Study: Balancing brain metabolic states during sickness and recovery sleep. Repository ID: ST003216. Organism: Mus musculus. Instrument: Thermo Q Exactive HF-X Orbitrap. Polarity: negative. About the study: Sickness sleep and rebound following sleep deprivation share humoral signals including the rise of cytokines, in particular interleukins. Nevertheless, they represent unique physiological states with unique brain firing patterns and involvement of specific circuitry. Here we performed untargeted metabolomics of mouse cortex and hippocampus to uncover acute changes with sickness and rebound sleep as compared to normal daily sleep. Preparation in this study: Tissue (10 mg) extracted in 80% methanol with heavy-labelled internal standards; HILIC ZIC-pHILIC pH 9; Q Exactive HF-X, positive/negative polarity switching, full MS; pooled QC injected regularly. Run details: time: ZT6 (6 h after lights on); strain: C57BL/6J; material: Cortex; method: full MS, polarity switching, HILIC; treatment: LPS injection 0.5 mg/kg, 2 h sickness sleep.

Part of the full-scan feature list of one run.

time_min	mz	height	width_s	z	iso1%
22.45	96.970	2.1e6	34	-	-
22.45	82.041	3.7e5	22	-	-
22.47	93.034	3.8e6	6	-	-
22.47	83.025	8.3e5	46	-	-
22.49	199.170	1.0e6	207	-	-
22.53	87.045	3.5e6	6	-	-
22.55	112.051	1.5e6	8	-	-
22.60	255.233	3.2e6	63	-	-
22.62	138.020	3.6e6	68	-	-
22.62	219.175	3.3e6	90	-	-
22.62	85.029	8.2e5	16	-	-
22.64	121.029	4.5e6	5	-	-
22.68	166.994	1.1e6	21	-	-
22.70	121.029	4.3e6	17	-	-
22.76	126.031	7.4e5	18	-	-
22.76	85.029	7.4e5	16	-	-
22.80	174.041	2.9e6	58	-	-
22.80	112.052	1.6e6	16	-	-
22.91	96.970	2.0e6	13	-	-
22.91	116.928	1.3e6	118	-	-
22.91	126.031	7.1e5	92	-	-
22.97	93.034	4.0e6	17	-	-
23.04	121.029	4.6e6	31	-	-
23.04	87.045	3.8e6	11	-	-
23.04	129.092	2.7e6	248	-	-
23.04	84.009	1.2e6	17	-	-
23.06	96.970	1.9e6	10	-	-
23.06	107.036	1.9e6	5	-	-
23.06	132.057	1.1e6	5	-	-
23.06	163.062	7.5e5	5	-	-
23.06	121.052	7.3e5	5	-	-
23.06	145.052	6.1e5	6	-	-
23.06	148.052	6.0e5	5	-	-
23.06	133.052	5.5e5	5	-	-
23.06	91.030	5.3e5	5	-	-
23.06	136.051	4.6e5	5	-	-
23.06	120.057	4.6e5	5	-	-
23.06	134.036	4.5e5	5	-	-
23.06	131.036	3.9e5	7	-	-
23.06	122.036	3.9e5	5	-	-
23.06	150.067	3.8e5	5	-	-
23.06	118.041	3.6e5	5	-	-
23.06	157.052	3.4e5	8	-	-
23.06	130.041	3.4e5	6	-	-
23.06	147.067	3.2e5	6	-	-
23.06	175.062	3.1e5	7	-	-
23.06	159.068	3.0e5	3	-	-
23.06	177.078	2.9e5	6	-	-
23.12	87.045	3.6e6	13	-	-
23.12	143.108	3.3e6	53	-	-
23.14	101.061	4.6e6	68	-	-
23.14	73.029	2.2e6	133	-	-
23.14	166.994	9.9e5	8	-	-
23.14	85.029	7.6e5	13	-	-
23.21	112.985	7.9e5	78	-	-
23.23	128.035	4.4e6	18	-	-
23.29	112.051	1.3e6	5	-	-
23.31	107.036	6.6e5	6	-	-
23.31	132.057	5.1e5	5	-	-
23.31	163.062	4.5e5	14	-	-
23.31	148.051	3.6e5	6	-	-
23.31	121.052	3.3e5	6	-	-
23.37	93.034	3.8e6	9	-	-
23.37	112.052	1.4e6	10	-	-
23.37	85.029	8.0e5	14	-	-
23.39	91.030	4.7e5	6	-	-
23.39	82.041	4.2e5	8	-	-
23.39	145.052	2.8e5	13	-	-
23.41	83.025	1.1e6	7	-	-
23.42	96.970	2.0e6	30	-	-
23.44	84.009	1.2e6	23	-	-
23.44	107.036	1.0e6	7	-	-
23.44	121.052	4.1e5	7	-	-
23.44	148.051	3.3e5	8	-	-
23.46	128.035	4.3e6	3	-	-
23.50	121.029	4.1e6	7	-	-
23.60	112.051	1.4e6	7	-	-
23.60	166.994	1.0e6	29	-	-
23.63	93.035	3.5e6	8	-	-
23.67	128.035	4.3e6	9	-	-
23.69	87.045	3.6e6	9	-	-
23.69	143.108	3.3e6	22	-	-
23.71	174.041	2.9e6	16	-	-
23.71	163.062	3.5e5	15	-	-
23.71	145.052	3.4e5	5	-	-
23.73	96.970	1.9e6	22	-	-
23.75	121.029	4.3e6	9	-	-
23.75	93.034	3.8e6	10	-	-
23.75	85.029	7.9e5	17	-	-
23.77	89.024	1.6e6	281	-	-
23.77	115.040	9.9e5	133	-	-
23.81	121.029	4.2e6	14	-	-
23.81	93.035	3.7e6	8	-	-
23.81	138.020	3.5e6	33	-	-
23.83	87.045	3.6e6	7	-	-
23.90	87.045	3.5e6	6	-	-
23.90	174.041	2.6e6	9	-	-
23.92	93.034	3.3e6	8	-	-
23.96	112.052	1.3e6	9	-	-
23.96	107.036	1.1e6	5	-	-
23.96	132.057	7.5e5	5	1	10
23.96	163.062	5.2e5	5	-	-
23.96	121.052	5.0e5	5	-	-
23.96	148.051	4.5e5	5	-	-
23.96	136.051	4.3e5	5	-	-
23.96	145.052	3.9e5	5	-	-
23.96	133.052	3.4e5	5	-	-
23.96	134.036	3.3e5	5	-	-
23.96	122.036	2.9e5	5	-	-
24.00	128.035	4.1e6	8	-	-
24.00	87.045	3.6e6	15	-	-
24.00	255.233	3.2e6	84	-	-
24.00	123.021	3.9e5	31	-	-
24.02	101.061	4.4e6	22	-	-
24.02	121.029	4.2e6	8	-	-
24.07	219.175	3.0e6	5	-	-
24.17	128.035	4.1e6	14	-	-
24.17	166.994	1.0e6	39	-	-
24.19	101.061	4.4e6	14	-	-
24.19	174.041	2.7e6	25	-	-
24.19	112.051	1.3e6	26	-	-
24.21	219.175	3.3e6	27	-	-
24.21	171.139	1.5e6	16	-	-
24.28	163.062	3.8e5	8	-	-
24.28	145.052	2.8e5	8	-	-
24.30	171.139	1.5e6	5	-	-
24.30	85.029	8.5e5	29	-	-
24.30	107.036	7.7e5	8	-	-
24.30	132.057	5.4e5	8	-	-
24.30	121.052	3.0e5	8	-	-
24.34	121.029	4.3e6	15	-	-
24.34	87.045	3.4e6	3	-	-
24.38	101.061	4.5e6	5	-	-
24.38	93.034	3.7e6	7	-	-
24.38	171.139	1.6e6	14	-	-
24.38	84.009	1.2e6	61	-	-
24.40	85.029	7.9e5	15	-	-
24.46	121.029	4.1e6	6	-	-
24.51	112.985	7.5e5	18	-	-
24.53	138.019	3.6e6	40	-	-
24.55	112.052	1.3e6	46	-	-
24.59	121.029	4.0e6	5	-	-
24.59	174.041	2.5e6	7	-	-
24.59	93.001	7.5e5	54	-	-
24.61	169.098	8.8e5	205	-	-
24.61	123.021	4.6e5	59	-	-
24.63	101.061	4.3e6	8	-	-
24.63	143.108	3.2e6	50	-	-
24.63	166.994	1.3e6	14	-	-
24.70	171.139	1.4e6	21	-	-
24.72	84.009	1.2e6	42	-	-
24.72	132.057	3.9e5	10	-	-
24.74	115.076	4.5e6	6	-	-
24.74	91.022	4.4e6	6	-	-
24.74	107.036	6.4e5	8	-	-
24.74	121.052	3.5e5	7	-	-
24.74	163.062	3.4e5	7	-	-
24.76	219.175	3.2e6	23	-	-
24.76	73.029	2.2e6	24	-	-
24.76	126.031	6.3e5	81	-	-
24.78	87.045	3.6e6	19	-	-
24.78	138.020	3.6e6	18	-	-
24.80	174.041	2.5e6	15	-	-
24.80	89.024	1.4e6	53	-	-
24.84	101.061	4.0e6	5	-	-
24.89	91.022	4.3e6	6	-	-
24.91	128.035	3.6e6	10	-	-
24.93	115.040	9.0e5	67	-	-
24.97	106.041	4.5e6	5	1	5
24.97	101.061	4.0e6	11	-	-
24.97	132.057	2.5e6	5	-	-
24.97	121.052	1.6e6	5	-	-
24.97	109.041	1.3e6	5	1	4
24.97	145.052	1.1e6	5	-	-
24.97	148.051	9.8e5	5	-	-
24.97	133.052	8.6e5	5	-	-
24.97	163.062	8.6e5	5	-	-
24.97	134.036	7.5e5	5	-	-
24.97	171.067	7.1e5	5	-	-
24.97	136.051	7.0e5	5	-	-
24.97	122.036	6.6e5	5	-	-
24.97	159.068	6.5e5	8	-	-
24.97	118.041	6.5e5	5	-	-
24.97	120.057	6.4e5	5	-	-
24.97	147.067	6.3e5	5	-	-
24.97	131.036	5.9e5	7	-	-
24.97	157.051	5.8e5	5	-	-
24.97	150.067	5.2e5	5	-	-
24.97	175.062	5.1e5	5	-	-
24.97	173.083	4.9e5	5	-	-
24.97	108.020	4.1e5	5	-	-
24.97	130.041	4.1e5	5	-	-
24.97	189.078	4.0e5	8	-	-
24.97	177.078	3.9e5	5	-	-
24.97	105.046	3.6e5	5	-	-
24.97	186.078	3.5e5	8	-	-
24.97	146.072	3.4e5	5	-	-
24.97	149.047	3.3e5	7	-	-
24.97	162.067	3.2e5	6	-	-
24.97	160.063	2.8e5	6	-	-
25.01	121.029	4.1e6	21	-	-
25.01	93.034	3.7e6	26	-	-
25.01	219.175	3.1e6	25	-	-
25.08	128.035	3.6e6	13	-	-
25.10	123.022	4.1e5	7	-	-
25.12	93.035	3.4e6	7	-	-
25.14	255.233	3.1e6	24	-	-
25.14	96.970	1.8e6	15	-	-
25.14	85.029	8.0e5	37	-	-
25.18	106.041	2.9e6	6	-	-
25.26	91.022	4.5e6	13	-	-
25.26	138.020	3.5e6	24	-	-
25.27	106.041	3.2e6	5	-	-
25.29	121.052	7.8e5	5	-	-
25.29	163.062	7.4e5	5	-	-
25.29	145.052	5.5e5	5	-	-
25.29	136.051	5.5e5	5	-	-
25.29	122.036	4.1e5	5	-	-
25.29	135.067	2.8e5	5	-	-
25.31	166.994	1.2e6	22	-	-
25.33	174.041	2.2e6	8	-	-
25.33	112.051	1.2e6	14	-	-
25.37	109.041	1.6e6	5	-	-
25.37	107.036	1.2e6	5	-	-
25.37	91.030	8.8e5	5	-	-
25.37	132.057	8.7e5	5	-	-
25.37	145.052	6.0e5	6	-	-
25.37	120.057	5.8e5	5	-	-
25.37	136.051	5.3e5	5	-	-
25.37	148.051	4.8e5	5	-	-
25.37	110.036	4.7e5	5	-	-
25.37	163.062	4.7e5	5	-	-
25.37	133.052	4.6e5	5	-	-
25.37	107.044	4.4e5	3	-	-
25.37	130.041	4.1e5	6	-	-
25.37	105.046	4.0e5	5	-	-
25.37	134.036	3.9e5	5	-	-
25.37	150.067	3.8e5	5	-	-
25.37	118.041	3.1e5	5	-	-
25.37	147.067	2.9e5	5	-	-
25.37	175.062	2.9e5	10	-	-
25.37	186.078	2.8e5	8	-	-
25.37	157.052	2.8e5	9	-	-
25.39	101.061	4.4e6	33	-	-
25.39	84.009	1.3e6	41	-	-
25.39	82.041	5.4e5	5	-	-
25.41	121.029	4.0e6	14	-	-
25.43	93.034	3.7e6	10	-	-
25.43	143.108	3.1e6	18	-	-
25.43	73.029	2.1e6	37	-	-
25.48	123.021	4.8e5	37	-	-
25.54	174.041	2.2e6	8	-	-
25.54	112.051	1.0e6	11	-	-
25.64	121.029	3.9e6	16	-	-
25.64	112.985	7.6e5	43	-	-
25.66	106.041	2.4e6	3	-	-
25.66	174.041	2.3e6	18	-	-
25.66	73.029	2.1e6	9	-	-
25.66	89.024	1.3e6	9	-	-
25.68	107.036	3.7e6	5	-	-
25.68	132.057	1.8e6	5	-	-
25.68	121.052	1.4e6	5	-	-
25.68	163.062	1.2e6	5	-	-
25.68	145.052	1.2e6	5	-	-
25.68	148.051	8.9e5	5	-	-
25.68	133.052	8.5e5	5	-	-
25.68	131.036	7.9e5	6	-	-
25.68	134.036	7.5e5	5	-	-
25.68	122.036	7.4e5	5	-	-
25.68	147.067	6.8e5	5	-	-
25.68	136.051	6.5e5	5	-	-
25.68	118.041	6.0e5	5	-	-
25.68	159.068	6.0e5	7	-	-
25.68	175.062	5.7e5	6	-	-
25.68	157.052	5.7e5	7	-	-
25.68	120.057	5.6e5	5	-	-
25.68	150.067	5.5e5	5	-	-
25.68	177.078	5.0e5	6	-	-
25.68	108.020	4.5e5	7	-	-
25.68	130.041	4.5e5	5	-	-
25.68	149.047	4.4e5	7	-	-
25.68	189.078	4.2e5	8	-	-
25.68	186.078	4.0e5	7	-	-
25.68	162.067	3.9e5	5	-	-
25.68	173.083	3.7e5	6	-	-
25.68	105.046	3.4e5	5	-	-
25.68	172.063	3.1e5	10	-	-
25.68	138.067	2.9e5	5	-	-
25.68	198.078	2.8e5	10	-	-
25.68	160.051	2.8e5	6	-	-
25.68	146.072	2.7e5	6	-	-
25.68	121.040	2.7e5	8	-	-
25.73	143.108	3.1e6	8	-	-
25.75	93.034	3.5e6	13	-	-
25.75	128.035	3.4e6	10	-	-
25.77	101.024	5.0e5	8	-	-
25.81	115.076	4.4e6	8	-	-
25.81	101.061	3.7e6	6	-	-
25.83	106.041	2.9e6	5	-	-
25.85	255.233	3.1e6	35	-	-
25.85	219.175	3.1e6	33	-	-
25.87	73.029	2.0e6	13	-	-
25.94	143.107	3.1e6	10	-	-
25.96	121.052	4.3e5	5	-	-
